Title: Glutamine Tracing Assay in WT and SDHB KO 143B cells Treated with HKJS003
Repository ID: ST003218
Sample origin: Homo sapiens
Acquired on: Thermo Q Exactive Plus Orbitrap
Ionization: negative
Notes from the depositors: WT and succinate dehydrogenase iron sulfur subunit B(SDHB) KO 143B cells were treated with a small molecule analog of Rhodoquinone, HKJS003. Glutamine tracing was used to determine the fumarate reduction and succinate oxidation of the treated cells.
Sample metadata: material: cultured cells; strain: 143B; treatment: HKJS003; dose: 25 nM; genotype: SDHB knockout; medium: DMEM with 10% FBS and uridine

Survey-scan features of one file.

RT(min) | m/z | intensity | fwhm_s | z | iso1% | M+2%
11.43 | 174.012 | 7.1e4 | 7 | - | - | -
11.43 | 93.000 | 5.9e4 | 38 | - | - | -
11.45 | 133.065 | 5.9e4 | 41 | - | - | -
11.45 | 125.023 | 4.9e4 | 23 | - | - | -
11.48 | 212.057 | 7.7e4 | 7 | - | - | -
11.48 | 188.094 | 6.9e4 | 15 | - | - | -
11.48 | 123.030 | 5.9e4 | 9 | - | - | -
11.48 | 108.032 | 5.4e4 | 7 | - | - | -
11.48 | 169.086 | 5.3e4 | 49 | - | - | -
11.48 | 161.913 | 5.0e4 | 9 | - | - | -
11.48 | 88.003 | 4.8e4 | 13 | - | - | -
11.50 | 158.054 | 6.1e4 | 15 | - | - | -
11.52 | 377.033 | 7.7e4 | 35 | - | - | -
11.52 | 94.040 | 6.5e4 | 15 | - | - | -
11.52 | 123.038 | 5.8e4 | 6 | - | - | -
11.52 | 207.088 | 5.6e4 | 12 | - | - | -
11.52 | 197.083 | 5.5e4 | 15 | - | - | -
11.52 | 92.032 | 5.2e4 | 12 | - | - | -
11.52 | 215.068 | 5.0e4 | 6 | - | - | -
11.55 | 422.088 | 1.2e5 | 10 | - | - | -
11.55 | 153.066 | 4.8e4 | 17 | - | - | -
11.57 | 143.915 | 1.6e5 | 106 | - | - | -
11.57 | 344.063 | 9.0e4 | 39 | - | - | -
11.57 | 87.039 | 4.8e4 | 9 | - | - | -
11.60 | 338.049 | 1.7e5 | 38 | - | - | -
11.60 | 343.066 | 1.3e5 | 42 | - | - | -
11.60 | 107.037 | 1.2e5 | 6 | - | - | -
11.60 | 407.010 | 1.0e5 | 36 | - | - | -
11.60 | 190.062 | 7.9e4 | 15 | - | - | -
11.60 | 136.990 | 7.4e4 | 84 | - | - | -
11.60 | 143.035 | 7.3e4 | 6 | - | - | -
11.60 | 189.041 | 6.9e4 | 16 | - | - | -
11.60 | 99.044 | 5.9e4 | 65 | - | - | -
11.60 | 221.068 | 5.0e4 | 6 | - | - | -
11.60 | 96.044 | 4.8e4 | 9 | - | - | -
11.62 | 375.038 | 3.4e5 | 40 | - | - | -
11.62 | 136.891 | 2.8e5 | 6 | - | - | -
11.62 | 376.035 | 2.3e5 | 38 | - | - | -
11.62 | 97.028 | 6.9e4 | 97 | - | - | -
11.62 | 218.104 | 6.2e4 | 23 | - | - | -
11.62 | 172.070 | 5.9e4 | 15 | - | - | -
11.62 | 180.041 | 4.7e4 | 9 | - | - | -
11.62 | 272.089 | 4.7e4 | 44 | - | - | -
11.65 | 80.010 | 6.5e4 | 22 | - | - | -
11.65 | 141.066 | 5.7e4 | 20 | - | - | -
11.65 | 401.993 | 1.2e5 | 39 | - | - | -
11.67 | 371.018 | 9.4e4 | 31 | - | - | -
11.67 | 408.007 | 8.8e4 | 28 | - | - | -
11.67 | 372.016 | 7.0e4 | 35 | - | - | -
11.69 | 95.916 | 1.6e5 | 25 | - | - | -
11.69 | 220.084 | 7.5e4 | 10 | - | - | -
11.69 | 207.088 | 7.5e4 | 12 | - | - | -
11.69 | 117.045 | 7.3e4 | 28 | - | - | -
11.69 | 373.032 | 6.7e4 | 35 | - | - | -
11.72 | 117.020 | 2.1e5 | 20 | - | - | -
11.74 | 109.003 | 6.3e4 | 15 | - | - | -
11.77 | 84.019 | 8.9e4 | 19 | - | - | -
11.77 | 160.892 | 7.0e4 | 84 | - | - | -
11.77 | 215.068 | 5.4e4 | 6 | - | - | -
11.77 | 182.056 | 4.9e4 | 9 | - | - | -
11.79 | 94.040 | 7.0e4 | 6 | - | - | -
11.79 | 155.045 | 6.8e4 | 26 | - | - | -
11.79 | 129.029 | 5.4e4 | 7 | - | - | -
11.79 | 139.014 | 4.9e4 | 28 | - | - | -
11.79 | 164.065 | 4.9e4 | 28 | - | - | -
11.79 | 136.014 | 4.9e4 | 19 | - | - | -
11.81 | 112.936 | 6.2e4 | 26 | - | - | -
11.81 | 96.044 | 5.2e4 | 42 | - | - | -
11.84 | 170.996 | 7.2e4 | 29 | - | - | -
11.84 | 252.924 | 4.8e4 | 51 | - | - | -
11.86 | 601.011 | 7.9e4 | 15 | 1 | 21 | -
11.86 | 159.893 | 6.2e4 | 30 | - | - | -
11.87 | 524.975 | 5.2e4 | 22 | - | - | -
11.89 | 294.831 | 7.9e4 | 29 | - | - | -
11.91 | 521.984 | 8.3e4 | 16 | 1 | 46 | -
11.91 | 156.894 | 5.7e4 | 33 | - | - | -
11.94 | 216.853 | 1.6e5 | 32 | - | - | -
11.94 | 186.067 | 5.7e4 | 12 | - | - | -
11.94 | 176.941 | 5.2e4 | 12 | - | - | -
11.96 | 74.992 | 1.0e5 | 106 | - | - | -
11.96 | 206.163 | 4.9e4 | 10 | - | - | -
11.96 | 127.039 | 4.7e4 | 10 | - | - | -
11.98 | 108.038 | 2.1e5 | 52 | - | - | -
11.98 | 142.040 | 1.4e5 | 25 | - | - | -
11.98 | 218.104 | 8.7e4 | 17 | - | - | -
11.98 | 79.029 | 8.0e4 | 49 | - | - | -
11.98 | 95.060 | 6.8e4 | 32 | - | - | -
11.98 | 84.027 | 6.3e4 | 32 | - | - | -
11.98 | 136.949 | 6.1e4 | 52 | - | - | -
11.98 | 140.034 | 5.2e4 | 17 | - | - | -
11.98 | 125.071 | 4.7e4 | 28 | - | - | -
12.01 | 116.024 | 3.6e5 | 15 | - | - | -
12.01 | 184.062 | 3.2e5 | 16 | - | - | -
12.01 | 216.089 | 3.1e5 | 52 | - | - | -
12.01 | 201.078 | 3.1e5 | 15 | - | - | -
12.01 | 190.073 | 3.0e5 | 45 | - | - | -
12.01 | 210.078 | 2.9e5 | 15 | - | - | -
12.01 | 228.089 | 2.8e5 | 6 | - | - | -
12.01 | 174.066 | 2.7e5 | 15 | - | - | -
12.01 | 117.020 | 2.7e5 | 15 | - | - | -
